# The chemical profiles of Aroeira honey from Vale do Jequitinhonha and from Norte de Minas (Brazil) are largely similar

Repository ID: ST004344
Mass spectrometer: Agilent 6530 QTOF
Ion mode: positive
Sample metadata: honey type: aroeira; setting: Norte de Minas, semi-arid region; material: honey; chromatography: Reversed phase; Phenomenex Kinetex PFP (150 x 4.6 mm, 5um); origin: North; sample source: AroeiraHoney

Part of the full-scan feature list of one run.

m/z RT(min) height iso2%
319.062 2.87 2.0e3 -
361.084 2.87 1.7e3 -
114.997 2.87 1.5e3 -
280.060 2.87 1.4e3 -
179.056 2.87 1.1e3 -
122.097 2.88 2.4e3 -
161.061 2.88 1.4e3 -
124.039 2.89 3.1e3 -
272.964 2.89 2.4e3 -
479.047 2.89 2.2e3 -
437.056 2.89 2.1e3 -
279.040 2.89 1.9e3 -
149.059 2.89 1.5e3 -
150.113 2.89 1.3e3 -
271.080 2.89 1.0e3 -
236.150 2.90 2.8e3 -
203.102 2.90 1.7e3 -
335.129 2.90 1.6e3 -
414.271 2.90 1.5e3 -
297.241 2.90 1.3e3 -
495.130 2.90 1.1e3 -
513.031 2.90 1.0e3 -
188.090 2.91 1.7e3 -
127.072 2.91 1.2e3 -
411.092 2.91 1.1e3 -
333.079 2.92 2.4e3 -
142.086 2.92 1.7e3 -
159.021 2.92 1.6e3 -
249.039 2.92 1.3e3 -
212.054 2.92 1.2e3 -
423.064 2.92 1.1e3 -
304.102 2.92 1.0e3 -
497.058 2.93 3.3e3 -
437.126 2.93 2.0e3 -
437.055 2.93 1.9e3 -
128.955 2.93 1.2e3 -
173.031 2.93 1.2e3 -
228.087 2.93 1.2e3 -
120.056 2.93 1.0e3 -
155.950 2.93 9.9e2 -
369.079 2.93 9.9e2 -
393.101 2.93 1.8e3 -
346.082 2.93 1.5e3 -
313.102 2.93 1.3e3 -
427.079 2.93 1.2e3 -
288.999 2.93 1.1e3 -
495.135 2.93 1.1e3 -
289.090 2.94 3.0e3 -
140.986 2.94 2.5e3 -
923.013 2.94 2.2e3 -
198.113 2.94 1.8e3 -
126.970 2.94 1.4e3 -
100.933 2.94 1.3e3 -
205.059 2.94 1.3e3 -
423.114 2.94 1.2e3 -
342.138 2.94 1.2e3 -
206.979 2.94 1.1e3 -
156.020 2.94 1.1e3 -
332.967 2.95 2.8e3 -
189.013 2.95 1.7e3 -
252.954 2.95 1.6e3 -
113.059 2.95 1.4e3 -
273.024 2.95 1.0e3 -
369.029 2.95 1.0e3 -
423.108 2.95 9.9e2 -
296.124 2.96 3.6e3 -
126.092 2.96 3.0e3 -
130.992 2.96 2.3e3 -
180.066 2.96 1.8e3 -
112.995 2.96 1.3e3 -
244.119 2.96 1.2e3 -
329.172 2.96 1.1e3 -
239.013 2.96 1.0e3 -
142.947 2.96 1.0e3 -
182.966 2.96 1.0e3 -
223.065 2.96 9.6e2 -
319.101 2.97 3.1e3 -
254.995 2.97 1.5e3 -
126.056 2.98 2.0e3 -
159.024 2.98 1.5e3 -
259.081 2.98 2.2e3 -
279.157 2.98 1.5e3 -
309.127 2.98 1.3e3 -
307.015 2.98 1.2e3 -
249.041 2.98 1.2e3 -
158.119 2.98 1.1e3 -
163.059 2.98 9.7e2 -
161.021 2.98 9.5e2 -
393.104 2.99 1.7e3 -
112.955 2.99 1.2e3 -
219.047 2.99 1.1e3 -
132.102 2.99 1.0e3 -
120.956 2.99 9.8e2 -
289.048 2.99 9.7e2 -
247.079 3.00 2.5e3 -
301.017 3.00 1.7e3 -
196.950 3.00 1.2e3 -
131.931 3.00 1.0e3 -
150.078 3.01 1.7e3 -
274.091 3.01 1.1e3 -
